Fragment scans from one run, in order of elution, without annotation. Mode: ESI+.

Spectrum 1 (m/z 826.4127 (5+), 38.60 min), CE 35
m/e;int
770.647;652
801.091;850
807.198;424
807.818;744
816.076;390
853.299;619
886.177;935
886.856;368
918.489;999
950.612;506

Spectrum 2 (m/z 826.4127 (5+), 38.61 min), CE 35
m/e;int
770.471;598
797.411;287
800.990;580
807.509;999
816.056;276
853.360;585
886.150;673
918.371;647
950.258;326
979.221;254

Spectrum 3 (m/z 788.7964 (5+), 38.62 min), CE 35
m/e;int
760.171;322
763.384;999
770.115;304
773.825;291
778.375;322
839.008;408
871.401;506
903.404;319
919.410;571
1984.939;354

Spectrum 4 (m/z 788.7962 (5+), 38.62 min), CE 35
m/e;int
760.357;317
763.446;999
770.000;367
773.636;412
806.391;314
839.169;598
871.576;660
903.469;473
919.613;719
928.350;329

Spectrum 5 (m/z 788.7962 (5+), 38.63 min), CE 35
m/e;int
760.259;396
763.320;999
769.898;462
773.543;522
839.077;526
871.308;730
903.485;529
919.346;798
928.322;431
932.119;432

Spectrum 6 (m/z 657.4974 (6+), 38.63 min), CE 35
m/e;int
608.478;375
636.345;380
644.854;281
709.241;353
723.538;999
735.761;565
760.282;476
763.214;310
1919.752;371
1958.519;351

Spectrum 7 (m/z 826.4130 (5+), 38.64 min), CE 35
m/e;int
688.462;227
756.951;233
770.545;491
800.995;723
807.294;647
807.933;331
853.482;476
886.189;999
918.495;675
950.556;472

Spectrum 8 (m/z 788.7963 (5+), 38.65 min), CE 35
m/e;int
723.419;446
763.288;999
773.561;531
839.074;827
871.379;750
903.316;727
919.327;881
928.234;565
1962.089;536
1977.177;412

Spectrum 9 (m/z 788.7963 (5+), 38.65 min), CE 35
m/e;int
763.379;999
770.205;290
778.259;325
839.145;423
871.118;306
871.811;433
903.407;340
919.395;538
928.244;293
1994.999;339

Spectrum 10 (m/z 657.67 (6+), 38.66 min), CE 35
m/e;int
608.429;334
636.389;469
641.730;136
644.878;296
676.891;152
723.333;999
735.699;488
760.288;544
763.244;180
868.195;144

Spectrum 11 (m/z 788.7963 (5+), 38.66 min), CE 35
m/e;int
759.837;250
763.401;999
770.166;350
773.438;234
778.420;380
839.269;475
871.651;529
903.420;360
919.547;514
928.291;235

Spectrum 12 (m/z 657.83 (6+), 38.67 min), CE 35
m/e;int
608.471;333
636.373;454
644.841;236
709.242;276
723.536;999
735.626;295
760.284;524
1973.639;199
1978.959;332
1979.890;188

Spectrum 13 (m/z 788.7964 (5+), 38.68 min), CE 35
m/e;int
760.151;458
763.413;999
770.223;374
778.532;405
839.128;537
871.514;650
903.475;379
919.460;685
928.441;419
1918.165;269

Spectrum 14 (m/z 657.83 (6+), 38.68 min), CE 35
m/e;int
608.510;290
636.286;391
641.598;205
709.387;209
723.429;999
735.672;297
755.194;164
760.312;547
763.372;147
1997.813;980

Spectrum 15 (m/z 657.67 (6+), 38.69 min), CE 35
m/e;int
608.476;274
636.328;483
644.760;240
709.258;224
723.484;909
735.562;446
760.219;514
827.921;191
1997.506;999
1999.827;775

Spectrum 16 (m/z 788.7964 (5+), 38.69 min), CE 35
m/e;int
760.291;492
763.507;999
773.773;260
839.220;387
871.434;494
903.535;595
919.554;678
928.188;267
932.281;245
1999.802;328

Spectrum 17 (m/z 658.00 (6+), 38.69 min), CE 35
m/e;int
608.519;327
636.348;572
644.809;229
677.047;178
723.521;999
735.817;412
760.356;417
763.384;200
1912.023;181
1970.604;234

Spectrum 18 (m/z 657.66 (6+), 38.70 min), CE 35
m/e;int
608.331;256
636.231;479
644.876;277
709.162;168
723.355;999
735.631;449
755.341;171
760.221;607
868.210;156
1999.910;565

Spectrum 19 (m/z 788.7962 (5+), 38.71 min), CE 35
m/e;int
763.401;999
770.186;543
773.610;372
778.547;393
839.073;568
871.511;810
903.627;508
919.451;757
928.357;482
932.305;379

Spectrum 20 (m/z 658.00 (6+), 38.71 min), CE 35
m/e;int
608.544;226
636.354;484
644.903;253
709.292;183
723.604;999
735.737;390
760.376;500
763.284;272
1945.648;214
1998.567;787

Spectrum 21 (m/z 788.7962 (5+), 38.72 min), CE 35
m/e;int
760.075;383
763.173;999
773.368;599
838.990;739
871.310;647
903.317;678
919.180;889
928.126;405
1927.077;358
1991.670;363

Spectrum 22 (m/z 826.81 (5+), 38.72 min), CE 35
m/e;int
770.709;335
801.045;856
807.535;702
816.101;210
853.415;525
886.187;999
918.457;836
950.652;476
1954.877;225
1961.557;463

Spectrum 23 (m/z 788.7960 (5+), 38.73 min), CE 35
m/e;int
759.870;578
763.231;999
773.465;443
838.906;779
871.254;910
903.294;711
919.247;884
928.163;532
1979.782;397
1984.448;517

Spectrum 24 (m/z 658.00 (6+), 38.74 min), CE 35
m/e;int
608.524;406
636.326;616
644.964;360
709.224;318
723.069;495
723.695;999
735.744;607
760.354;617
763.203;269
1952.653;261

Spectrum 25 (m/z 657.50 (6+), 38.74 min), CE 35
m/e;int
608.331;277
636.054;553
709.199;279
723.323;999
735.546;432
760.139;592
762.974;238
1931.333;341
1981.773;301
1982.513;244

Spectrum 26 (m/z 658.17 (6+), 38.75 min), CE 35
m/e;int
608.633;355
636.423;484
641.571;218
676.929;227
709.195;271
723.628;999
735.836;692
760.223;640
1949.367;224
1969.726;599

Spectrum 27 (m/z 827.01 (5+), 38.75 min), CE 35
m/e;int
770.527;360
801.011;627
807.453;753
816.208;328
853.405;821
886.349;999
918.561;993
950.346;311
1865.120;477
1991.793;320

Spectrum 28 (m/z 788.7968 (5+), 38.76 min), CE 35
m/e;int
763.231;999
769.888;501
773.466;372
838.955;607
871.177;523
903.136;658
919.193;811
1923.660;416
1926.661;401
1987.153;417

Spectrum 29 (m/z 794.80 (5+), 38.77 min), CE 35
m/e;int
767.353;476
769.105;778
813.457;485
845.884;822
846.496;432
878.402;999
926.289;497
935.202;890
939.261;440
1999.312;559

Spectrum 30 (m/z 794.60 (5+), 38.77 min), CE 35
m/e;int
730.463;228
768.987;740
813.327;247
845.995;672
878.385;548
910.258;450
926.310;333
935.409;670
1986.107;406
1996.135;999

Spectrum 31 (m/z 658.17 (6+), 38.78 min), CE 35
m/e;int
636.451;558
644.892;245
723.086;337
723.727;999
735.867;524
760.456;518
1950.273;396
1968.728;294
1976.805;886
1978.448;601

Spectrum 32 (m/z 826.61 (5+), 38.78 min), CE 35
m/e;int
770.623;364
800.948;385
807.450;618
853.271;373
886.218;767
918.355;460
950.422;248
1000.953;223
1888.933;197
1994.122;999

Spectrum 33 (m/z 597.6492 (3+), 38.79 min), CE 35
m/e;int
541.943;343
553.440;186
557.173;226
562.900;369
574.339;884
738.692;999
739.586;153
812.221;723
813.087;238
843.748;269

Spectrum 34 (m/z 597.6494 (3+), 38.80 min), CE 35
m/e;int
541.962;244
553.520;142
557.096;188
562.897;327
568.284;111
574.218;674
738.678;955
759.474;141
812.233;999
843.786;327

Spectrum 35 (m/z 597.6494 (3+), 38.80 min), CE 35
m/e;int
541.968;397
553.612;231
557.113;174
563.014;414
574.336;633
738.663;828
739.638;245
812.268;999
813.189;232
843.677;230

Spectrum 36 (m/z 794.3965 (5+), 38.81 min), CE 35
m/e;int
730.652;420
767.434;363
768.928;705
846.097;780
878.477;805
935.487;524
1977.712;717
1986.275;999
1991.437;647
1992.248;402

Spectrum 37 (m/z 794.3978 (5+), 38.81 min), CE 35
m/e;int
765.401;336
767.071;694
768.915;675
813.222;514
846.095;805
878.272;999
910.349;730
926.463;952
930.963;363
935.333;838

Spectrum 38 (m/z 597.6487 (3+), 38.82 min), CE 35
m/e;int
541.929;371
557.003;188
563.033;266
574.244;739
738.486;538
739.172;373
759.711;176
812.253;999
843.502;158
844.183;150

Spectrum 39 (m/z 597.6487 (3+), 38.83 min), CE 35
m/e;int
542.033;511
557.125;266
563.006;433
574.260;648
574.934;176
738.668;935
759.863;149
812.254;999
813.096;210
843.797;367

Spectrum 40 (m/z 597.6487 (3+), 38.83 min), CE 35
m/e;int
541.696;165
542.296;181
553.638;160
562.929;338
574.416;641
738.751;993
812.250;999
813.147;256
843.614;208
844.276;178

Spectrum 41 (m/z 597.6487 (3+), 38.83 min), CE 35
m/e;int
541.989;483
557.394;233
562.970;574
574.368;986
738.736;870
739.694;318
759.712;162
812.209;999
813.090;327
843.702;305

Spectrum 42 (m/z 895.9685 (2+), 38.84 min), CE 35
m/e;int
686.221;251
722.613;160
738.733;848
760.153;186
787.233;377
812.074;241
812.771;176
835.180;192
843.460;999
844.186;931

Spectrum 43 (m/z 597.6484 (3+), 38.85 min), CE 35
m/e;int
541.823;313
553.656;158
557.139;213
562.873;318
574.213;628
738.716;801
759.422;96
812.245;999
843.628;257
860.709;106

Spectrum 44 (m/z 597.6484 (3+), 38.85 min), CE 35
m/e;int
541.924;393
557.125;217
562.841;363
574.336;485
738.702;814
739.643;250
759.704;149
812.254;999
813.097;155
843.646;164

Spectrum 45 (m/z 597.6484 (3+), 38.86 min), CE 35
m/e;int
541.987;635
553.642;252
557.528;230
562.814;261
574.180;625
574.842;212
738.795;981
739.724;267
812.245;999
813.070;183

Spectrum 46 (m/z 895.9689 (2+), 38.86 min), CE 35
m/e;int
686.058;147
738.645;493
759.688;180
787.110;252
812.261;221
843.715;999
1003.569;99
1150.604;96
1370.714;116
1475.755;106

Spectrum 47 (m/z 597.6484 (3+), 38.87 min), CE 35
m/e;int
541.930;534
557.118;247
562.970;624
574.255;835
738.759;981
739.669;197
759.727;173
812.282;999
813.160;300
843.836;327

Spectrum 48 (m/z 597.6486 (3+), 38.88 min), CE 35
m/e;int
541.947;431
557.441;243
563.060;585
574.025;307
574.680;612
738.748;999
739.683;202
812.016;512
812.712;693
843.641;257

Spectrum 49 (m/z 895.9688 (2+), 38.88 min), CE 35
m/e;int
686.042;190
738.634;429
759.750;135
787.225;230
812.028;209
834.791;92
843.690;999
1045.725;100
1150.711;101
1370.679;103

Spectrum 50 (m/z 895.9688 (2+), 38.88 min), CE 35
m/e;int
686.265;180
738.467;283
739.086;258
759.738;195
787.238;258
812.077;165
812.742;113
843.817;999
844.637;151
1150.638;97

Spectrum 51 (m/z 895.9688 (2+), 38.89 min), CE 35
m/e;int
738.732;482
760.226;118
786.915;129
787.532;151
812.715;169
835.648;104
843.822;999
844.671;258
887.408;176
1150.717;105

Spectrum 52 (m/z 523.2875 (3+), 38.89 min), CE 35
m/e;int
479.894;321
485.869;999
615.170;56
620.894;53
670.440;78
671.127;69
679.650;327
719.176;102
728.046;319
728.662;152

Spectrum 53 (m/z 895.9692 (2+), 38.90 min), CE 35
m/e;int
722.670;93
738.708;495
759.673;104
786.995;184
787.710;105
812.035;170
843.700;999
878.632;84
1003.498;85
1370.859;111

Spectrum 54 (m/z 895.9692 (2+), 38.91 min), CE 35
m/e;int
686.081;118
738.728;432
759.659;158
787.257;183
812.270;221
834.903;108
843.785;999
844.627;125
865.274;101
887.322;89

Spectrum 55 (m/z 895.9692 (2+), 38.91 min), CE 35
m/e;int
686.233;207
738.490;244
739.215;367
787.309;243
788.253;139
812.247;209
835.007;104
843.784;999
844.632;286
887.223;148

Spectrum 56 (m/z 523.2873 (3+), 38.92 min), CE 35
m/e;int
473.944;37
479.832;234
485.802;999
486.463;33
614.791;57
621.033;188
670.557;148
679.691;331
719.233;95
728.234;443

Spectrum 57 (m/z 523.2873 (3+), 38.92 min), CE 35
m/e;int
479.861;288
485.923;999
596.342;79
615.115;65
620.976;273
670.742;160
679.667;306
680.676;65
719.170;72
728.280;366

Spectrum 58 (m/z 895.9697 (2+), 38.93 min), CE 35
m/e;int
686.129;207
738.414;356
739.186;477
760.175;152
787.263;325
788.347;139
812.281;366
843.533;726
844.157;999
887.261;262

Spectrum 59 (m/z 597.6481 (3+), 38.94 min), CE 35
m/e;int
541.976;295
542.602;216
557.296;254
563.249;510
574.513;887
738.951;999
739.650;441
812.412;911
813.176;691
844.191;451

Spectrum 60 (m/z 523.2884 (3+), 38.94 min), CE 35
m/e;int
479.874;309
485.881;999
500.786;52
550.513;51
596.054;132
620.878;673
670.711;151
679.645;367
719.717;63
728.213;578

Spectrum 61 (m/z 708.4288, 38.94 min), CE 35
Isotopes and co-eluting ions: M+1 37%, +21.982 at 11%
m/e;int
395.379;32
397.285;81
468.371;48
478.369;135
496.367;999

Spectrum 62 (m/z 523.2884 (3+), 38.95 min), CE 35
m/e;int
479.904;304
485.924;999
596.221;100
613.943;71
620.993;845
670.637;191
679.416;154
680.110;181
719.057;54
728.315;470

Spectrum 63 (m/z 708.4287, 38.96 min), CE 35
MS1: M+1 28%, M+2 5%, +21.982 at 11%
m/e;int
397.236;86
468.319;64
478.477;122
496.304;999

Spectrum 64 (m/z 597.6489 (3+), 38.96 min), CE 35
m/e;int
542.125;710
553.865;286
557.446;304
563.170;697
574.623;955
738.908;961
739.837;513
812.463;999
813.220;559
843.922;328

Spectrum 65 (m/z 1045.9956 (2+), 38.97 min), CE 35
m/e;int
718.382;280
952.512;362
986.812;220
1162.684;228
1373.709;999
1374.671;436
1919.814;231
1967.085;319
1980.248;233
1988.547;397

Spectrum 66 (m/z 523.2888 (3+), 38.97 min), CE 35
m/e;int
479.789;123
485.925;704
596.302;160
614.232;98
620.993;999
670.711;114
679.449;91
680.151;100
719.204;75
728.160;285

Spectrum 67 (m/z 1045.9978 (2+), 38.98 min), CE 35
m/e;int
952.616;279
1373.657;992
1486.690;170
1919.377;235
1963.661;429
1977.928;170
1981.683;160
1986.544;160
1993.532;856
1994.272;999

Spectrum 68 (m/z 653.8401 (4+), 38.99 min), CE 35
m/e;int
584.120;279
617.427;734
621.005;999
637.531;226
745.836;420
790.308;584
791.039;317
794.580;634
827.335;488
828.003;398

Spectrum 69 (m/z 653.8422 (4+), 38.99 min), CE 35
m/e;int
584.233;214
613.472;208
617.566;719
621.047;999
746.409;234
790.401;619
794.555;520
827.407;379
828.125;217
1961.506;248

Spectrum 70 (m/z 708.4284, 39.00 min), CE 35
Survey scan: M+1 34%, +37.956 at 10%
m/e;int
397.250;73
468.350;58
478.330;158
496.289;999
691.725;31

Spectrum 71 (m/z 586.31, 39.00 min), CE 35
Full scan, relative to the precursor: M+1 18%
m/e;int
197.074;53
328.297;734
409.156;143
437.085;894
455.262;93
541.317;43
550.311;216
560.506;45
562.574;160
568.185;999

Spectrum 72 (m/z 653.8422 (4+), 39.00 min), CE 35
m/e;int
584.185;320
617.432;998
620.943;999
746.334;283
790.470;994
794.402;684
827.543;898
1972.265;262
1976.518;302
1997.863;820

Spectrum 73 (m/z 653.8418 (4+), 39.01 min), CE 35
m/e;int
584.314;380
596.009;187
614.001;243
617.564;712
620.999;999
745.986;366
790.358;659
791.061;276
794.559;685
827.543;572

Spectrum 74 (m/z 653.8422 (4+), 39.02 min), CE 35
m/e;int
584.367;266
617.448;544
621.073;999
746.221;198
790.418;643
794.432;477
795.112;205
827.861;494
1900.875;175
1961.838;224

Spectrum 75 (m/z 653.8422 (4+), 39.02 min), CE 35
m/e;int
584.136;244
617.381;704
620.885;999
746.286;246
778.594;191
790.501;810
794.477;513
822.910;265
827.531;832
1990.725;285

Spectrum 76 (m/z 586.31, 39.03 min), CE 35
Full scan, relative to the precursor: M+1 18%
m/e;int
196.991;67
328.209;852
409.043;127
437.117;970
455.163;168
521.659;36
550.185;196
562.517;94
568.212;999
577.427;37

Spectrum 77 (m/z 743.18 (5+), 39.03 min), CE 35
m/e;int
817.354;102
847.224;150
890.869;164
924.222;108
1852.006;237
1888.200;98
1915.768;207
1965.649;999
1991.214;97
1999.352;425

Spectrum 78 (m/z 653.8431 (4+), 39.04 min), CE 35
m/e;int
584.353;267
617.539;904
621.002;999
745.797;240
790.536;840
794.338;573
795.077;344
827.390;592
828.032;429
1990.049;378

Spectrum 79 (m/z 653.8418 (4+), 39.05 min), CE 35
m/e;int
584.167;170
617.446;850
620.993;999
745.599;198
746.499;202
790.454;593
791.294;174
794.763;477
822.686;192
827.496;571

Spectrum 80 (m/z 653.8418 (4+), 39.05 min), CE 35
m/e;int
584.156;336
617.406;950
621.003;999
746.050;223
778.445;206
790.459;786
794.487;682
822.553;207
827.546;682
1934.511;317

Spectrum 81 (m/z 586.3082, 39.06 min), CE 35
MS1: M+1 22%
m/e;int
197.111;55
328.300;780
409.221;122
437.225;894
455.298;113
520.812;32
550.188;199
562.693;105
568.236;999

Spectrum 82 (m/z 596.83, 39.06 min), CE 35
m/e;int
322.256;78
435.362;63
455.892;160
493.528;262
551.020;233
555.326;999
568.921;64
574.600;135
583.551;40
587.774;43

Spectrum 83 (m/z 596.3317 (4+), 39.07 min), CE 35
m/e;int
555.207;512
574.617;92
650.305;126
682.889;90
688.014;146
740.055;999
1924.852;98
1955.351;222
1959.913;85
1970.580;108

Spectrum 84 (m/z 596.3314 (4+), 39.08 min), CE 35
m/e;int
493.446;91
551.108;101
555.341;549
574.536;79
650.375;108
683.203;99
688.023;180
740.135;999
1988.121;85
1995.608;113

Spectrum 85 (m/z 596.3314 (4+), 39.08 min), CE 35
m/e;int
493.467;85
551.039;68
555.174;342
650.225;91
687.875;143
739.946;999
1905.294;119
1932.357;105
1935.666;108
1993.413;100

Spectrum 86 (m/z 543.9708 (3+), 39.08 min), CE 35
m/e;int
489.264;84
495.182;999
532.203;51
621.106;43
685.071;73
693.556;374
694.167;252
733.380;51
742.207;229
743.004;53

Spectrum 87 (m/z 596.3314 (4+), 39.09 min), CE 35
m/e;int
493.687;95
551.154;70
555.320;566
574.518;87
650.358;150
682.738;76
687.955;131
740.220;999
1947.353;72
1989.582;217

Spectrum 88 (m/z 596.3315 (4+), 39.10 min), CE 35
m/e;int
455.878;88
493.542;61
550.994;76
555.202;313
683.070;98
687.981;141
740.037;999
1966.972;83
1970.063;114
1999.688;69

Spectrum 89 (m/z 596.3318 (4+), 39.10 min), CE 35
m/e;int
493.444;57
550.873;74
555.214;471
574.475;61
650.167;82
687.949;135
739.936;999
1901.438;237
1952.171;70
1969.571;65

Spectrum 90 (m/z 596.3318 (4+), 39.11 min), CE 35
m/e;int
493.529;73
551.038;80
555.303;458
574.571;71
650.290;80
688.063;162
740.134;999
1980.738;111
1983.875;61
1991.672;199

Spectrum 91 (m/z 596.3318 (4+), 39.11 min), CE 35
m/e;int
493.629;88
550.964;82
555.337;518
574.524;90
650.190;70
683.186;64
688.127;190
739.615;56
740.237;999
1959.689;52

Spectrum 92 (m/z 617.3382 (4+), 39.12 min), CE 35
m/e;int
521.182;356
570.630;79
574.339;74
599.888;70
700.518;137
705.788;84
714.185;37
1986.676;141
1988.206;42
1997.628;999

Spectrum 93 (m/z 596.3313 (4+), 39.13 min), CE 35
m/e;int
493.446;78
555.242;405
574.482;109
650.288;99
688.037;144
740.033;999
1901.446;211
1909.240;230
1991.777;208
1999.796;90

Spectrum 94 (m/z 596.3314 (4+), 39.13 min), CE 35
m/e;int
455.747;86
493.471;85
555.175;455
650.184;96
687.873;126
739.934;999
1915.752;191
1950.572;159
1959.810;77
1973.253;223

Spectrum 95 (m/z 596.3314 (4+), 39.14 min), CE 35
m/e;int
493.454;72
551.077;92
555.381;472
574.469;56
650.479;151
688.312;134
734.510;61
739.602;87
740.208;999
1986.470;74

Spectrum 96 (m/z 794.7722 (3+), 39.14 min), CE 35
m/e;int
734.195;410
736.616;350
740.179;999
749.790;266
783.264;305
905.579;258
1031.476;283
1123.455;206
1960.719;466
1976.073;264

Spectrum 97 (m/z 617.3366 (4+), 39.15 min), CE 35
m/e;int
521.047;999
570.581;250
574.414;282
600.086;199
700.382;375
1923.665;720
1938.744;264
1950.652;224
1979.829;214
1997.199;603

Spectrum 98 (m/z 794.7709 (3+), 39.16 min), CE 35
m/e;int
674.194;310
734.256;367
736.685;451
740.165;999
749.507;464
783.460;500
1018.504;271
1962.086;795
1990.790;455
1997.550;435

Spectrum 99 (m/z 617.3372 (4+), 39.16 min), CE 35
m/e;int
520.921;999
521.551;408
570.399;214
571.145;205
600.208;185
700.335;318
701.131;216
714.273;200
1968.484;460
1970.303;307

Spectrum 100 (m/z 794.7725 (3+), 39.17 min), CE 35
m/e;int
734.048;377
736.721;437
739.967;999
749.417;449
783.403;558
905.619;258
1074.915;256
1123.407;291
1919.741;432
1976.385;254

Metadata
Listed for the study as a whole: food metagenome, blank sample
Mass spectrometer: LTQ-FT (Thermo Fisher Scientific)
Sample: food: Pork hum; organism: food metagenome
Data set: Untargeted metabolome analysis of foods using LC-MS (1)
